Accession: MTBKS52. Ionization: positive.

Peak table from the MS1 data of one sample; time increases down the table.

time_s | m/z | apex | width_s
959 | 186.976 | 2.1e1 | 3
959 | 384.333 | 2.0e1 | 3
959 | 490.425 | 1.6e1 | 4
959 | 838.805 | 1.4e1 | 4
959 | 560.497 | 6.1e1 | 11
959 | 430.904 | 3.7e1 | 6
959 | 549.503 | 3.7e1 | 3
959 | 718.682 | 3.6e1 | 9
959 | 629.548 | 3.3e1 | 3
959 | 514.520 | 2.6e1 | 6
959 | 689.645 | 2.5e1 | 5
959 | 743.704 | 1.3e1 | 6
959 | 101.503 | 1.1e1 | 9
960 | 143.955 | 5.3e1 | 21
960 | 496.474 | 5.0e1 | 5
960 | 498.488 | 4.6e1 | 13
960 | 639.646 | 3.6e1 | 5
960 | 547.486 | 2.7e1 | 5
960 | 507.460 | 1.7e1 | 4
960 | 472.473 | 1.6e1 | 4
960 | 569.558 | 4.7e1 | 7
960 | 702.664 | 3.7e1 | 9
960 | 393.289 | 2.0e1 | 4
960 | 571.468 | 1.7e1 | 4
960 | 531.379 | 1.6e1 | 4
961 | 637.634 | 4.7e1 | 10
961 | 541.541 | 3.4e1 | 3
961 | 570.475 | 2.1e1 | 4
961 | 663.437 | 2.0e1 | 11
961 | 443.322 | 1.8e1 | 5
961 | 553.526 | 5.5e1 | 8
961 | 635.601 | 5.2e1 | 4
961 | 584.588 | 4.7e1 | 5
961 | 525.499 | 4.2e1 | 7
961 | 615.540 | 3.9e1 | 8
961 | 597.590 | 3.5e1 | 3
961 | 712.647 | 2.5e1 | 6
961 | 497.468 | 2.4e1 | 10
961 | 533.489 | 1.7e1 | 3
962 | 607.574 | 6.1e1 | 12
962 | 658.600 | 5.6e1 | 17
962 | 546.485 | 5.3e1 | 19
962 | 586.509 | 4.9e1 | 4
962 | 681.688 | 3.2e1 | 4
962 | 612.625 | 2.9e1 | 4
962 | 559.366 | 1.4e1 | 4
962 | 105.953 | 1.0e1 | 3
962 | 647.604 | 4.4e1 | 14
962 | 643.571 | 2.8e1 | 8
962 | 507.451 | 2.5e1 | 3
962 | 758.742 | 1.6e1 | 5
963 | 678.655 | 5.4e1 | 9
963 | 614.538 | 5.3e1 | 5
963 | 642.578 | 4.9e1 | 11
963 | 666.672 | 4.2e1 | 9
963 | 527.515 | 2.6e1 | 3
963 | 613.632 | 2.1e1 | 5
963 | 504.438 | 2.0e1 | 8
963 | 469.906 | 1.6e1 | 5
963 | 485.326 | 1.5e1 | 5
964 | 652.640 | 6.3e1 | 9
964 | 496.466 | 4.9e1 | 4
964 | 572.498 | 4.4e1 | 7
964 | 518.455 | 3.6e1 | 18
964 | 530.443 | 2.3e1 | 5
964 | 664.646 | 6.3e1 | 5
964 | 688.656 | 4.6e1 | 3
964 | 659.593 | 3.8e1 | 10
964 | 537.496 | 3.8e1 | 4
964 | 523.486 | 3.0e1 | 3
964 | 362.917 | 2.8e1 | 8
964 | 726.672 | 2.6e1 | 3
964 | 500.513 | 2.5e1 | 9
964 | 689.651 | 2.5e1 | 3
964 | 740.659 | 1.6e1 | 4
964 | 471.314 | 1.3e1 | 4
965 | 649.624 | 4.7e1 | 21
965 | 700.643 | 4.1e1 | 9
965 | 182.960 | 2.6e1 | 4
965 | 103.952 | 2.4e1 | 7
965 | 579.545 | 6.4e1 | 9
965 | 184.982 | 3.9e1 | 5
965 | 698.634 | 2.8e1 | 5
966 | 539.511 | 4.5e1 | 4
966 | 547.476 | 3.1e1 | 4
966 | 653.665 | 2.8e1 | 8
966 | 143.064 | 2.8e1 | 18
966 | 470.441 | 2.1e1 | 4
966 | 697.626 | 2.0e1 | 4
966 | 384.326 | 1.7e1 | 3
966 | 748.746 | 1.5e1 | 4
966 | 170.091 | 1.2e1 | 5
966 | 565.536 | 5.5e1 | 6
966 | 551.519 | 5.1e1 | 9
966 | 563.527 | 5.0e1 | 5
966 | 603.545 | 5.0e1 | 10
966 | 338.329 | 4.7e1 | 5
966 | 430.898 | 4.1e1 | 12
966 | 141.958 | 3.6e1 | 5
966 | 684.620 | 3.5e1 | 15
966 | 712.658 | 3.1e1 | 5
966 | 112.513 | 1.8e1 | 12
966 | 357.258 | 9.1e0 | 6
967 | 628.560 | 5.9e1 | 8
967 | 621.595 | 5.7e1 | 13
967 | 139.981 | 4.6e1 | 6
967 | 575.516 | 4.1e1 | 5
967 | 494.446 | 3.0e1 | 4
967 | 499.499 | 1.7e1 | 11
967 | 612.623 | 3.6e1 | 6
967 | 528.527 | 3.2e1 | 7
967 | 541.530 | 3.0e1 | 8
967 | 100.010 | 1.6e1 | 3
967 | 136.015 | 1.4e1 | 19
967 | 339.257 | 1.1e1 | 4
968 | 567.548 | 6.0e1 | 27
968 | 591.543 | 5.8e1 | 4
968 | 670.604 | 4.5e1 | 5
968 | 496.471 | 4.3e1 | 5
968 | 597.599 | 3.9e1 | 4
968 | 146.978 | 3.6e1 | 9
968 | 492.440 | 2.4e1 | 12
968 | 487.353 | 2.1e1 | 6
968 | 644.588 | 6.4e1 | 5
968 | 581.568 | 6.3e1 | 4
968 | 508.470 | 6.1e1 | 37
968 | 642.566 | 4.9e1 | 7
968 | 704.685 | 4.4e1 | 3
968 | 537.499 | 4.3e1 | 14
968 | 482.446 | 3.4e1 | 6
968 | 746.720 | 2.3e1 | 6
968 | 838.808 | 1.5e1 | 5
968 | 745.749 | 1.3e1 | 3
969 | 510.492 | 5.8e1 | 5
969 | 633.590 | 5.6e1 | 18
969 | 600.526 | 5.3e1 | 7
969 | 623.612 | 5.1e1 | 13
969 | 570.567 | 4.3e1 | 5
969 | 687.632 | 3.2e1 | 4
969 | 140.989 | 2.5e1 | 8
969 | 566.871 | 2.2e1 | 6
969 | 744.666 | 1.7e1 | 6
969 | 658.613 | 6.1e1 | 4
969 | 560.490 | 5.5e1 | 4
969 | 577.537 | 4.4e1 | 5
969 | 393.293 | 1.6e1 | 7
969 | 170.094 | 1.4e1 | 5
970 | 692.674 | 5.4e1 | 14
970 | 637.620 | 5.3e1 | 13
970 | 498.486 | 3.9e1 | 7
970 | 543.536 | 2.0e1 | 4
970 | 685.409 | 1.9e1 | 6
970 | 102.085 | 1.2e1 | 3
970 | 572.504 | 4.8e1 | 4
970 | 585.500 | 2.4e1 | 5
970 | 186.145 | 1.3e1 | 3
970 | 763.487 | 9.1e0 | 3
971 | 676.653 | 6.6e1 | 6
971 | 619.585 | 5.1e1 | 7
971 | 704.672 | 4.2e1 | 2
971 | 511.481 | 2.8e1 | 5
971 | 666.648 | 6.1e1 | 6
971 | 560.501 | 5.9e1 | 23
971 | 520.470 | 5.4e1 | 14
971 | 569.568 | 5.2e1 | 12
971 | 690.658 | 5.1e1 | 4
971 | 563.517 | 5.1e1 | 3
971 | 525.503 | 3.8e1 | 4
971 | 698.650 | 3.5e1 | 6
971 | 561.500 | 3.5e1 | 4
971 | 613.521 | 2.9e1 | 5
971 | 443.318 | 1.6e1 | 4
972 | 609.595 | 5.8e1 | 16
972 | 508.474 | 5.4e1 | 5
972 | 688.645 | 5.2e1 | 9
972 | 677.646 | 3.9e1 | 6
972 | 703.678 | 2.6e1 | 4
972 | 450.387 | 1.5e1 | 4
972 | 310.299 | 1.4e1 | 3
972 | 493.450 | 1.3e1 | 4
972 | 542.553 | 3.4e1 | 3
972 | 601.524 | 3.2e1 | 11
972 | 498.890 | 2.9e1 | 14
972 | 397.274 | 1.7e1 | 4
973 | 527.525 | 3.1e1 | 10
973 | 679.672 | 3.0e1 | 7
973 | 838.779 | 1.7e1 | 5
973 | 623.604 | 6.5e1 | 3
973 | 665.655 | 3.4e1 | 11
973 | 597.592 | 3.4e1 | 6
974 | 666.660 | 5.5e1 | 7
974 | 686.635 | 4.8e1 | 12
974 | 702.652 | 4.1e1 | 3
974 | 611.608 | 3.9e1 | 4
974 | 744.707 | 3.0e1 | 6
974 | 557.448 | 1.9e1 | 5
974 | 731.678 | 1.7e1 | 3
974 | 595.584 | 5.2e1 | 8
974 | 265.958 | 4.6e1 | 11
974 | 539.526 | 4.3e1 | 5
974 | 704.677 | 4.0e1 | 11
974 | 139.982 | 3.7e1 | 4
974 | 703.663 | 3.4e1 | 4
974 | 702.852 | 3.1e1 | 7
975 | 644.595 | 6.2e1 | 10
975 | 581.560 | 5.9e1 | 5
975 | 663.634 | 4.2e1 | 5
975 | 673.624 | 3.2e1 | 7
975 | 472.472 | 1.9e1 | 4
975 | 182.188 | 9.1e0 | 5
975 | 430.898 | 5.1e1 | 7
975 | 690.664 | 4.9e1 | 3
975 | 635.614 | 4.9e1 | 6
975 | 558.487 | 3.9e1 | 18
975 | 573.486 | 2.6e1 | 4
975 | 504.444 | 2.1e1 | 7
975 | 754.702 | 1.9e1 | 6
976 | 577.532 | 5.4e1 | 11
976 | 589.532 | 4.5e1 | 4
976 | 631.564 | 4.3e1 | 4
976 | 539.517 | 4.3e1 | 6
976 | 639.655 | 3.2e1 | 3
976 | 730.683 | 3.1e1 | 3
976 | 443.322 | 1.9e1 | 3
976 | 617.553 | 5.5e1 | 13
976 | 645.582 | 4.3e1 | 5
976 | 533.456 | 2.3e1 | 5
976 | 327.241 | 1.0e1 | 4
977 | 591.549 | 6.4e1 | 12
977 | 586.514 | 5.5e1 | 12
977 | 609.584 | 5.3e1 | 5
977 | 600.538 | 4.6e1 | 9
977 | 659.612 | 4.4e1 | 4
977 | 532.470 | 4.0e1 | 4
977 | 514.519 | 2.2e1 | 7
977 | 579.547 | 6.3e1 | 4
977 | 633.140 | 5.9e1 | 3
977 | 628.557 | 4.8e1 | 3
977 | 338.335 | 3.0e1 | 6
977 | 470.457 | 2.4e1 | 5
977 | 499.497 | 2.2e1 | 6
977 | 441.304 | 1.8e1 | 3
977 | 326.874 | 1.1e1 | 6
977 | 680.539 | 1.1e1 | 5
977 | 113.015 | 1.0e1 | 3
978 | 551.511 | 5.1e1 | 9
978 | 563.518 | 4.2e1 | 4
978 | 572.495 | 3.9e1 | 11
978 | 688.659 | 3.8e1 | 5
978 | 355.275 | 1.9e1 | 3
978 | 713.644 | 1.9e1 | 3
978 | 722.611 | 1.8e1 | 11
978 | 283.213 | 1.4e1 | 3
978 | 581.566 | 6.6e1 | 7
978 | 603.545 | 5.6e1 | 6
978 | 670.606 | 4.4e1 | 9
978 | 557.574 | 1.8e1 | 4
978 | 401.926 | 1.8e1 | 6
978 | 182.959 | 1.8e1 | 5
978 | 725.658 | 1.7e1 | 4
979 | 619.569 | 5.3e1 | 8
979 | 639.620 | 3.9e1 | 4
979 | 523.481 | 3.5e1 | 11
979 | 530.443 | 2.7e1 | 7
979 | 427.304 | 1.7e1 | 6
979 | 242.910 | 1.0e1 | 5
979 | 652.656 | 5.6e1 | 5
979 | 706.678 | 3.7e1 | 4
979 | 689.645 | 3.4e1 | 4
979 | 668.587 | 3.1e1 | 6
979 | 641.545 | 2.8e1 | 6
979 | 313.221 | 1.9e1 | 12
979 | 545.460 | 1.5e1 | 4
980 | 563.509 | 4.9e1 | 4
980 | 640.659 | 2.5e1 | 4
980 | 665.649 | 3.8e1 | 4
980 | 677.645 | 3.2e1 | 6
980 | 547.481 | 3.1e1 | 3
980 | 584.505 | 2.8e1 | 5
980 | 717.683 | 2.7e1 | 8
980 | 742.704 | 2.3e1 | 6
980 | 504.442 | 2.2e1 | 4
980 | 768.705 | 1.8e1 | 6
980 | 327.234 | 1.1e1 | 4
981 | 649.614 | 4.9e1 | 5
981 | 589.524 | 4.2e1 | 7
981 | 494.453 | 3.1e1 | 3
981 | 605.886 | 1.6e1 | 5
981 | 599.627 | 1.1e1 | 6
981 | 623.593 | 5.8e1 | 8
981 | 628.553 | 5.8e1 | 6
981 | 666.656 | 5.3e1 | 4
981 | 673.608 | 3.7e1 | 7
981 | 697.623 | 2.3e1 | 6
981 | 533.474 | 2.0e1 | 4
981 | 102.076 | 1.4e1 | 5
981 | 113.009 | 1.2e1 | 3
982 | 546.478 | 4.3e1 | 3
982 | 520.467 | 4.3e1 | 5
982 | 698.637 | 3.5e1 | 6
982 | 693.687 | 3.4e1 | 11
982 | 694.698 | 3.3e1 | 6
982 | 750.730 | 1.5e1 | 5
982 | 496.471 | 4.7e1 | 12
982 | 631.578 | 4.6e1 | 7
982 | 603.556 | 4.5e1 | 8
982 | 703.657 | 2.4e1 | 5
982 | 530.839 | 1.3e1 | 5
983 | 510.492 | 6.1e1 | 4
983 | 638.640 | 5.8e1 | 5
983 | 600.527 | 5.0e1 | 5
983 | 146.978 | 4.1e1 | 13
983 | 659.602 | 3.9e1 | 8
983 | 103.951 | 2.2e1 | 9
983 | 384.330 | 1.6e1 | 4
983 | 598.599 | 3.6e1 | 4
983 | 684.617 | 3.4e1 | 9
983 | 506.449 | 3.2e1 | 5
983 | 702.844 | 2.8e1 | 7
983 | 728.678 | 2.7e1 | 4
983 | 407.322 | 2.6e1 | 15
983 | 516.435 | 1.8e1 | 4
983 | 478.431 | 1.5e1 | 4
984 | 595.579 | 6.4e1 | 3
984 | 642.583 | 5.8e1 | 5
984 | 430.900 | 5.4e1 | 7
984 | 265.956 | 4.8e1 | 13
984 | 559.492 | 2.7e1 | 6
984 | 732.717 | 2.5e1 | 8
984 | 688.650 | 5.0e1 | 13
984 | 654.614 | 4.9e1 | 9
984 | 613.547 | 4.3e1 | 4
984 | 584.594 | 3.4e1 | 5
984 | 469.915 | 2.6e1 | 4
984 | 500.498 | 2.5e1 | 8
984 | 313.227 | 2.2e1 | 3
985 | 635.606 | 5.4e1 | 14
985 | 680.682 | 4.0e1 | 2
985 | 694.674 | 3.4e1 | 4
985 | 728.690 | 3.2e1 | 7
985 | 326.871 | 2.0e1 | 5
985 | 526.516 | 5.9e1 | 4
985 | 647.603 | 4.5e1 | 6
985 | 484.469 | 3.7e1 | 14
985 | 667.665 | 3.6e1 | 4
985 | 720.692 | 2.7e1 | 3
985 | 708.717 | 2.6e1 | 4
985 | 760.725 | 2.3e1 | 5
985 | 143.954 | 2.0e1 | 4
985 | 141.956 | 1.6e1 | 4
985 | 481.430 | 1.5e1 | 6
985 | 571.585 | 1.4e1 | 4
985 | 605.878 | 1.2e1 | 4
986 | 579.550 | 6.0e1 | 17
986 | 837.565 | 4.1e1 | 4
986 | 583.583 | 3.9e1 | 5
986 | 625.614 | 3.7e1 | 8
986 | 535.487 | 3.2e1 | 5
986 | 401.929 | 1.6e1 | 4
986 | 621.586 | 5.8e1 | 9
986 | 563.510 | 4.4e1 | 4
986 | 706.695 | 3.8e1 | 3
986 | 427.288 | 2.0e1 | 4
986 | 107.966 | 1.0e1 | 4
986 | 452.398 | 9.1e0 | 5
987 | 678.656 | 5.1e1 | 4
987 | 657.588 | 3.9e1 | 8
987 | 129.987 | 2.2e1 | 5
987 | 531.441 | 1.7e1 | 4
987 | 462.839 | 1.5e1 | 13
987 | 739.640 | 1.1e1 | 3
987 | 589.535 | 4.2e1 | 5
987 | 413.258 | 4.0e1 | 5
987 | 689.650 | 2.8e1 | 7
987 | 521.469 | 2.6e1 | 6
988 | 607.572 | 6.5e1 | 15
988 | 672.620 | 5.9e1 | 21
988 | 510.476 | 5.8e1 | 5
988 | 534.478 | 5.3e1 | 5
988 | 793.538 | 3.9e1 | 4
988 | 665.641 | 3.8e1 | 3
988 | 599.511 | 3.2e1 | 5
988 | 483.456 | 2.1e1 | 3
988 | 385.295 | 1.9e1 | 7
988 | 493.435 | 1.3e1 | 6
988 | 540.526 | 6.5e1 | 4
988 | 603.537 | 5.0e1 | 15
988 | 553.531 | 4.7e1 | 3
988 | 143.062 | 3.3e1 | 13
988 | 338.337 | 3.1e1 | 4
988 | 523.484 | 3.0e1 | 4
988 | 705.690 | 2.9e1 | 7
988 | 712.651 | 2.7e1 | 4
988 | 530.455 | 2.0e1 | 9
988 | 470.465 | 1.9e1 | 4
988 | 105.949 | 1.5e1 | 3
989 | 498.480 | 3.9e1 | 9
989 | 643.588 | 2.9e1 | 5
989 | 509.458 | 2.7e1 | 7
989 | 683.590 | 2.4e1 | 3
